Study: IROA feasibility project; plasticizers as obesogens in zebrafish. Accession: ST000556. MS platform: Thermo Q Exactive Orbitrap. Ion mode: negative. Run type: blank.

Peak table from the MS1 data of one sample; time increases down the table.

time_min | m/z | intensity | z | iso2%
0.06 | 90.009 | 7.5e4 | - | -
0.06 | 94.004 | 7.0e4 | - | -
0.06 | 149.994 | 6.1e4 | - | -
0.06 | 118.993 | 4.5e4 | - | -
0.06 | 211.940 | 3.2e4 | - | -
0.06 | 84.020 | 3.0e4 | - | -
0.06 | 168.989 | 1.5e4 | - | -
0.06 | 125.900 | 7.8e4 | - | -
0.06 | 135.971 | 7.4e4 | - | -
0.06 | 163.929 | 4.2e4 | - | -
0.06 | 158.847 | 3.2e4 | - | -
0.06 | 166.833 | 1.6e4 | - | -
0.06 | 472.836 | 7.9e4 | - | -
0.06 | 248.888 | 6.9e4 | - | -
0.06 | 140.986 | 5.0e4 | - | -
0.06 | 256.920 | 4.1e4 | - | -
0.06 | 130.875 | 4.1e4 | - | -
0.06 | 167.871 | 3.9e4 | - | -
0.06 | 168.876 | 3.5e4 | - | -
0.06 | 114.990 | 3.3e4 | - | -
0.06 | 316.873 | 3.0e4 | - | -
0.06 | 230.882 | 2.8e4 | - | -
0.06 | 316.949 | 2.8e4 | - | -
0.06 | 124.886 | 2.6e4 | - | -
0.06 | 257.919 | 2.2e4 | - | -
0.06 | 169.868 | 1.9e4 | - | -
0.06 | 89.024 | 1.9e4 | - | -
0.07 | 324.835 | 7.8e4 | - | -
0.07 | 554.721 | 7.5e4 | - | -
0.07 | 194.925 | 7.4e4 | - | -
0.07 | 340.834 | 7.2e4 | - | -
0.07 | 178.904 | 6.9e4 | - | -
0.07 | 280.868 | 6.5e4 | - | -
0.07 | 300.832 | 6.4e4 | - | -
0.07 | 100.953 | 6.4e4 | - | -
0.07 | 386.841 | 5.7e4 | - | -
0.07 | 177.900 | 5.6e4 | - | -
0.07 | 212.916 | 5.3e4 | - | -
0.07 | 134.914 | 5.2e4 | - | -
0.07 | 99.949 | 5.2e4 | - | -
0.07 | 178.949 | 5.0e4 | - | -
0.07 | 185.933 | 4.4e4 | - | -
0.07 | 133.910 | 4.2e4 | - | -
0.07 | 238.916 | 3.8e4 | - | -
0.07 | 340.855 | 3.4e4 | - | -
0.07 | 141.944 | 3.4e4 | - | -
0.07 | 312.857 | 3.4e4 | - | -
0.07 | 78.958 | 3.3e4 | - | -
0.07 | 194.906 | 3.2e4 | - | -
0.07 | 255.917 | 3.0e4 | - | -
0.07 | 90.933 | 2.8e4 | - | -
0.07 | 157.931 | 2.7e4 | - | -
0.07 | 118.943 | 2.5e4 | - | -
0.07 | 94.917 | 2.5e4 | - | -
0.07 | 159.947 | 2.3e4 | - | -
0.07 | 104.929 | 2.2e4 | - | -
0.07 | 150.916 | 2.0e4 | - | -
0.07 | 198.894 | 1.7e4 | - | -
0.07 | 219.893 | 1.6e4 | - | -
0.07 | 101.940 | 1.6e4 | - | -
0.07 | 137.910 | 1.5e4 | - | -
0.07 | 135.907 | 1.2e4 | - | -
0.07 | 231.932 | 6.7e4 | - | -
0.07 | 127.051 | 6.5e4 | - | -
0.07 | 97.040 | 6.0e4 | - | -
0.07 | 238.891 | 5.2e4 | - | -
0.07 | 95.025 | 5.2e4 | - | -
0.07 | 207.931 | 4.4e4 | - | -
0.07 | 155.046 | 4.1e4 | - | -
0.07 | 186.933 | 4.0e4 | - | -
0.07 | 128.035 | 3.0e4 | - | -
0.07 | 184.929 | 2.7e4 | - | -
0.07 | 109.986 | 2.7e4 | - | -
0.07 | 145.931 | 2.2e4 | - | -
0.07 | 318.871 | 2.2e4 | - | -
0.07 | 100.933 | 2.1e4 | - | -
0.07 | 98.036 | 1.9e4 | - | -
0.07 | 215.868 | 1.4e4 | - | -
0.07 | 294.885 | 9.8e3 | - | -
0.08 | 112.004 | 7.6e4 | - | -
0.08 | 129.936 | 6.9e4 | - | -
0.08 | 160.918 | 6.7e4 | - | -
0.08 | 254.883 | 3.1e4 | - | -
0.08 | 231.895 | 2.7e4 | - | -
0.08 | 158.009 | 2.7e4 | - | -
0.08 | 115.015 | 2.7e4 | - | -
0.08 | 99.926 | 2.2e4 | - | -
0.08 | 127.998 | 2.0e4 | - | -
0.08 | 125.873 | 2.0e4 | - | -
0.08 | 231.025 | 1.8e4 | - | -
0.08 | 202.929 | 1.7e4 | - | -
0.08 | 171.910 | 7.7e4 | - | -
0.08 | 148.025 | 7.4e4 | - | -
0.08 | 227.900 | 5.0e4 | - | -
0.08 | 115.999 | 4.7e4 | - | -
0.08 | 229.915 | 4.4e4 | - | -
0.08 | 344.880 | 3.8e4 | - | -
0.08 | 199.981 | 3.4e4 | - | -
0.08 | 155.991 | 3.0e4 | - | -
0.08 | 256.901 | 2.5e4 | - | -
0.08 | 305.941 | 1.7e4 | - | -
0.08 | 92.025 | 7.6e4 | - | -
0.08 | 205.840 | 4.4e4 | - | -
0.08 | 87.020 | 1.9e4 | - | -
0.08 | 201.802 | 1.7e4 | - | -
0.09 | 207.837 | 3.8e4 | - | -
0.09 | 132.946 | 1.4e4 | - | -
0.09 | 91.998 | 1.0e4 | - | -
0.09 | 255.822 | 3.2e4 | - | -
0.09 | 73.996 | 1.3e4 | - | -
0.09 | 175.952 | 9.2e3 | - | -
0.10 | 299.859 | 1.1e4 | - | -
0.10 | 104.954 | 4.2e4 | - | -
0.10 | 115.051 | 2.7e4 | - | -
0.10 | 94.924 | 1.4e4 | - | -
0.10 | 153.868 | 9.9e3 | - | -
0.10 | 257.819 | 3.3e4 | - | -
0.10 | 156.895 | 1.7e4 | - | -
0.10 | 243.895 | 1.6e4 | - | -
0.10 | 209.834 | 1.3e4 | - | -
0.10 | 113.981 | 1.2e4 | - | -
0.11 | 146.946 | 7.9e4 | - | -
0.11 | 199.805 | 6.5e4 | - | -
0.11 | 208.917 | 4.1e4 | - | -
0.11 | 269.855 | 9.9e3 | - | -
0.11 | 92.928 | 2.6e4 | - | -
0.11 | 154.898 | 2.2e4 | - | -
0.11 | 210.998 | 1.4e4 | - | -
0.11 | 259.816 | 1.1e4 | - | -
0.12 | 74.961 | 1.5e4 | - | -
0.12 | 80.974 | 6.2e4 | - | -
0.12 | 230.899 | 1.5e4 | - | -
0.12 | 121.986 | 1.1e4 | - | -
0.12 | 118.951 | 1.1e4 | - | -
0.12 | 82.971 | 2.9e4 | - | -
0.12 | 137.981 | 2.5e4 | - | -
0.12 | 201.015 | 2.4e4 | - | -
0.12 | 154.928 | 1.4e4 | - | -
0.13 | 252.907 | 2.1e4 | - | -
0.14 | 138.929 | 1.2e4 | - | -
0.14 | 162.912 | 1.2e4 | - | -
0.14 | 103.014 | 8.1e4 | - | -
0.14 | 166.924 | 6.2e4 | - | -
0.14 | 89.076 | 3.7e4 | - | -
0.14 | 536.898 | 1.3e4 | - | -
0.14 | 155.944 | 1.2e4 | - | -
0.15 | 153.947 | 1.2e4 | - | -
0.15 | 162.004 | 1.1e4 | - | -
0.15 | 136.932 | 3.6e4 | - | -
0.16 | 229.991 | 1.1e4 | - | -
0.16 | 162.988 | 1.1e4 | - | -
0.16 | 211.981 | 3.0e4 | - | -
0.16 | 121.986 | 1.3e4 | - | -
0.16 | 138.031 | 6.9e4 | - | -
0.16 | 232.915 | 2.4e4 | - | -
0.16 | 127.999 | 2.3e4 | - | -
0.16 | 86.007 | 1.4e4 | - | -
0.17 | 139.015 | 1.6e4 | - | -
0.17 | 269.854 | 9.7e3 | - | -
0.17 | 101.007 | 2.9e4 | - | -
0.17 | 186.002 | 1.7e4 | - | -
0.18 | 182.988 | 1.5e4 | - | -
0.18 | 278.980 | 1.4e4 | - | -
0.19 | 100.988 | 4.6e4 | - | -
0.19 | 263.939 | 1.2e4 | - | -
0.20 | 97.004 | 2.2e4 | - | -
0.20 | 132.970 | 1.4e4 | - | -
0.20 | 203.983 | 1.2e4 | - | -
0.20 | 100.988 | 4.8e4 | - | -
0.20 | 155.991 | 2.1e4 | - | -
0.20 | 103.999 | 1.7e4 | - | -
0.20 | 212.967 | 1.1e4 | - | -
0.21 | 140.981 | 1.2e4 | - | -
0.21 | 238.913 | 1.2e4 | - | -
0.22 | 184.970 | 2.4e4 | - | -
0.22 | 308.930 | 1.3e4 | - | -
0.22 | 101.975 | 1.2e4 | - | -
0.22 | 82.954 | 1.1e4 | - | -
0.22 | 189.999 | 2.2e4 | - | -
0.22 | 219.893 | 1.8e4 | - | -
0.22 | 372.902 | 1.2e4 | - | -
0.22 | 91.995 | 1.1e4 | - | -
0.22 | 215.994 | 1.3e4 | - | -
0.23 | 530.880 | 1.7e4 | - | -
0.23 | 231.955 | 1.6e4 | - | -
0.23 | 446.898 | 1.5e4 | - | -
0.24 | 278.980 | 1.7e4 | - | -
0.24 | 118.965 | 1.8e4 | - | -
0.24 | 199.936 | 1.3e4 | - | -
0.25 | 318.830 | 1.3e4 | - | -
0.25 | 117.019 | 8.7e3 | - | -
0.26 | 121.986 | 9.4e3 | - | -
0.27 | 316.947 | 1.4e4 | - | -
0.27 | 128.959 | 1.5e4 | - | -
0.27 | 286.934 | 1.5e4 | - | -
0.29 | 100.988 | 5.1e4 | - | -
0.29 | 156.962 | 2.2e4 | - | -
0.29 | 310.931 | 2.2e4 | - | -
0.30 | 117.018 | 9.4e3 | - | -
0.30 | 125.035 | 1.2e4 | - | -
0.30 | 198.894 | 1.8e4 | - | -
0.31 | 94.980 | 1.3e4 | - | -
0.31 | 129.030 | 1.3e4 | - | -
0.31 | 171.020 | 1.1e4 | - | -
0.31 | 178.984 | 7.8e4 | - | -
0.31 | 263.939 | 1.7e4 | - | -
0.32 | 100.988 | 4.6e4 | - | -
0.32 | 138.965 | 3.4e4 | - | -
0.32 | 144.975 | 2.5e4 | - | -
0.33 | 171.041 | 1.1e4 | - | -
0.33 | 305.941 | 1.3e4 | - | -
0.34 | 328.907 | 2.2e4 | - | -
0.34 | 74.024 | 1.4e4 | - | -
0.35 | 212.967 | 1.5e4 | - | -
0.35 | 91.026 | 1.2e4 | - | -
0.35 | 243.895 | 1.2e4 | - | -
0.35 | 298.916 | 2.1e4 | - | -
0.36 | 100.988 | 5.3e4 | - | -
0.37 | 92.928 | 1.2e4 | - | -
0.38 | 419.906 | 1.4e4 | - | -
0.39 | 100.988 | 4.8e4 | - | -
0.40 | 242.907 | 1.7e4 | - | -
0.40 | 125.035 | 1.2e4 | - | -
0.40 | 140.981 | 1.1e4 | - | -
0.41 | 137.035 | 1.1e4 | - | -
0.41 | 87.008 | 3.9e4 | - | -
0.41 | 91.995 | 1.0e4 | - | -
0.42 | 340.938 | 1.5e4 | - | -
0.43 | 246.971 | 2.2e4 | - | -
0.43 | 198.894 | 1.5e4 | - | -
0.44 | 208.947 | 2.4e4 | - | -
0.44 | 100.988 | 4.8e4 | - | -
0.44 | 246.944 | 2.5e4 | - | -
0.44 | 314.907 | 1.2e4 | - | -
0.45 | 88.901 | 7.7e4 | - | -
0.45 | 186.965 | 7.7e4 | - | -
0.46 | 83.036 | 1.3e4 | - | -
0.46 | 128.959 | 1.5e4 | - | -
0.46 | 170.921 | 1.3e4 | - | -
0.47 | 108.020 | 1.0e4 | - | -
0.47 | 201.015 | 1.2e4 | - | -
0.47 | 100.988 | 5.2e4 | - | -
0.47 | 258.970 | 1.1e4 | - | -
0.48 | 171.020 | 1.3e4 | - | -
0.49 | 137.981 | 1.4e4 | - | -
0.49 | 230.976 | 1.4e4 | - | -
0.49 | 524.863 | 1.4e4 | - | -
0.50 | 134.009 | 1.2e4 | - | -
0.50 | 100.988 | 5.7e4 | - | -
0.50 | 330.922 | 1.5e4 | - | -
0.53 | 88.901 | 8.0e4 | - | -
0.53 | 100.988 | 4.6e4 | - | -
0.53 | 286.934 | 1.7e4 | - | -
0.53 | 130.966 | 1.3e4 | - | -
0.54 | 196.921 | 5.2e4 | - | -
0.54 | 424.920 | 3.8e4 | - | -
0.54 | 259.876 | 2.5e4 | - | -
0.54 | 120.002 | 1.8e4 | - | -
0.54 | 334.877 | 1.2e4 | - | -
0.54 | 246.970 | 1.4e4 | - | -
0.55 | 142.014 | 1.1e4 | - | -
0.55 | 155.010 | 1.1e4 | - | -
0.55 | 162.988 | 1.1e4 | - | -
0.56 | 100.988 | 4.5e4 | - | -
0.56 | 133.014 | 2.8e4 | - | -
0.56 | 312.895 | 2.7e4 | - | -
0.56 | 229.916 | 1.6e4 | - | -
0.56 | 314.918 | 3.6e4 | - | -
0.56 | 132.995 | 3.3e4 | - | -
0.56 | 270.929 | 2.1e4 | - | -
0.56 | 420.879 | 1.6e4 | - | -
0.56 | 91.093 | 1.2e4 | - | -
0.56 | 166.933 | 1.1e4 | - | -
0.57 | 256.955 | 7.5e4 | - | -
0.57 | 204.980 | 6.4e4 | - | -
0.57 | 230.937 | 5.0e4 | - | -
0.57 | 190.942 | 2.5e4 | - | -
0.57 | 168.949 | 2.3e4 | - | -
0.57 | 426.895 | 2.2e4 | - | -
0.57 | 141.030 | 2.0e4 | - | -
0.57 | 196.941 | 1.8e4 | - | -
0.57 | 332.900 | 1.8e4 | - | -
0.57 | 218.969 | 1.5e4 | - | -
0.57 | 376.888 | 1.3e4 | - | -
0.57 | 204.957 | 6.4e4 | - | -
0.57 | 280.940 | 2.8e4 | - | -
0.57 | 164.963 | 2.7e4 | - | -
0.57 | 278.980 | 2.6e4 | - | -
0.57 | 231.978 | 1.8e4 | - | -
0.57 | 194.989 | 1.4e4 | - | -
0.58 | 148.967 | 7.3e4 | - | -
0.58 | 207.836 | 5.5e4 | - | -
0.58 | 298.916 | 4.4e4 | 1 | -
0.58 | 203.983 | 1.7e4 | - | -
0.58 | 252.946 | 1.5e4 | - | -
0.58 | 197.808 | 6.0e4 | - | -
0.58 | 195.811 | 5.0e4 | - | -
0.58 | 163.847 | 1.3e4 | - | -
0.58 | 130.956 | 1.1e4 | - | -
0.58 | 205.840 | 5.6e4 | - | -
0.58 | 307.928 | 4.4e4 | - | -
0.58 | 199.805 | 3.0e4 | - | -
0.58 | 231.932 | 2.5e4 | - | -
0.58 | 215.868 | 2.0e4 | - | -
0.58 | 124.983 | 1.7e4 | - | -
0.58 | 161.850 | 1.6e4 | - | -
0.58 | 227.900 | 1.5e4 | - | -
0.58 | 114.984 | 1.4e4 | - | -
0.58 | 318.871 | 1.2e4 | - | -
0.59 | 258.916 | 2.2e4 | - | -
0.59 | 125.873 | 2.1e4 | - | -
0.59 | 136.910 | 1.7e4 | - | -
0.59 | 209.834 | 1.5e4 | - | -
0.59 | 116.025 | 1.4e4 | - | -
0.59 | 255.822 | 1.2e4 | - | -
0.59 | 174.829 | 6.3e4 | - | -
0.59 | 304.914 | 5.9e4 | - | -
0.59 | 222.936 | 5.7e4 | - | -
0.59 | 164.836 | 3.4e4 | - | -
0.59 | 290.948 | 3.4e4 | 1 | -
0.59 | 228.941 | 2.2e4 | - | -
0.59 | 180.900 | 2.1e4 | - | -
0.59 | 144.945 | 1.9e4 | - | -
0.59 | 166.957 | 1.8e4 | - | -
0.59 | 434.869 | 1.7e4 | - | -
0.59 | 126.881 | 1.7e4 | - | -
0.59 | 180.862 | 1.6e4 | - | -
0.59 | 350.890 | 1.6e4 | - | -
0.59 | 346.888 | 1.5e4 | - | -
0.59 | 260.897 | 1.4e4 | - | -
0.59 | 198.923 | 1.4e4 | - | -
0.59 | 288.936 | 1.3e4 | - | -
0.59 | 127.870 | 1.2e4 | - | -
0.59 | 130.966 | 1.1e4 | - | -
0.60 | 156.963 | 4.8e4 | - | -
0.60 | 230.955 | 4.7e4 | - | -
0.60 | 240.897 | 3.3e4 | - | -
0.60 | 102.949 | 3.0e4 | - | -
0.60 | 302.899 | 2.9e4 | - | -
0.60 | 254.941 | 2.8e4 | - | -
0.60 | 108.989 | 1.5e4 | - | -
0.60 | 130.983 | 1.4e4 | - | -
0.60 | 282.936 | 1.4e4 | - | -
0.60 | 189.931 | 1.3e4 | - | -
0.60 | 232.974 | 6.5e4 | - | -
0.60 | 144.923 | 4.9e4 | - | -
0.60 | 160.918 | 3.2e4 | - | -
0.60 | 250.943 | 2.1e4 | - | -
0.60 | 226.928 | 1.9e4 | - | -
0.60 | 154.933 | 1.8e4 | - | -
0.60 | 272.899 | 1.7e4 | - | -
0.60 | 196.907 | 1.6e4 | - | -
0.60 | 181.977 | 1.6e4 | - | -
0.60 | 156.929 | 1.5e4 | - | -
0.60 | 188.933 | 1.5e4 | - | -
0.60 | 450.840 | 1.5e4 | - | -
0.60 | 242.894 | 1.4e4 | - | -
0.60 | 192.928 | 1.4e4 | - | -
0.60 | 231.894 | 1.1e4 | - | -
0.60 | 132.868 | 4.7e4 | - | -
0.60 | 176.953 | 1.3e4 | - | -
0.60 | 310.917 | 1.2e4 | - | -
0.61 | 344.880 | 3.3e4 | - | -
0.61 | 320.887 | 2.6e4 | - | -
0.61 | 136.863 | 1.9e4 | - | -
0.61 | 194.925 | 1.2e4 | - | -
0.61 | 145.942 | 1.2e4 | - | -
0.61 | 134.866 | 4.5e4 | - | -
0.61 | 256.901 | 2.2e4 | - | -
0.62 | 352.931 | 1.5e4 | - | -
0.62 | 372.901 | 1.2e4 | - | -
0.62 | 125.900 | 1.2e4 | - | -
0.62 | 172.958 | 1.5e4 | - | -
0.63 | 230.899 | 1.2e4 | - | -
0.63 | 123.902 | 2.3e4 | - | -
0.63 | 328.907 | 2.3e4 | - | -
0.63 | 208.947 | 3.9e4 | - | -
0.63 | 324.887 | 1.8e4 | - | -
0.64 | 138.965 | 6.5e4 | - | -
0.64 | 306.900 | 2.6e4 | - | -
0.64 | 276.934 | 2.1e4 | - | -
0.64 | 186.002 | 2.1e4 | - | -
0.64 | 352.906 | 2.0e4 | - | -
0.64 | 111.973 | 5.8e4 | - | -
0.64 | 170.944 | 5.3e4 | - | -
0.64 | 199.981 | 4.5e4 | - | -
0.64 | 322.914 | 2.7e4 | - | -
0.64 | 286.934 | 2.0e4 | - | -
0.64 | 642.858 | 1.9e4 | - | -
0.64 | 214.934 | 1.7e4 | - | -
0.64 | 418.878 | 1.3e4 | - | -
0.64 | 155.991 | 4.6e4 | - | -
0.64 | 114.936 | 3.5e4 | - | -
0.64 | 470.925 | 3.3e4 | - | -
0.64 | 474.895 | 2.3e4 | - | -
0.64 | 722.859 | 2.2e4 | - | -
0.64 | 320.925 | 2.2e4 | - | -
0.64 | 206.952 | 2.2e4 | - | -
0.64 | 121.986 | 2.2e4 | - | -
0.64 | 274.940 | 1.9e4 | - | -
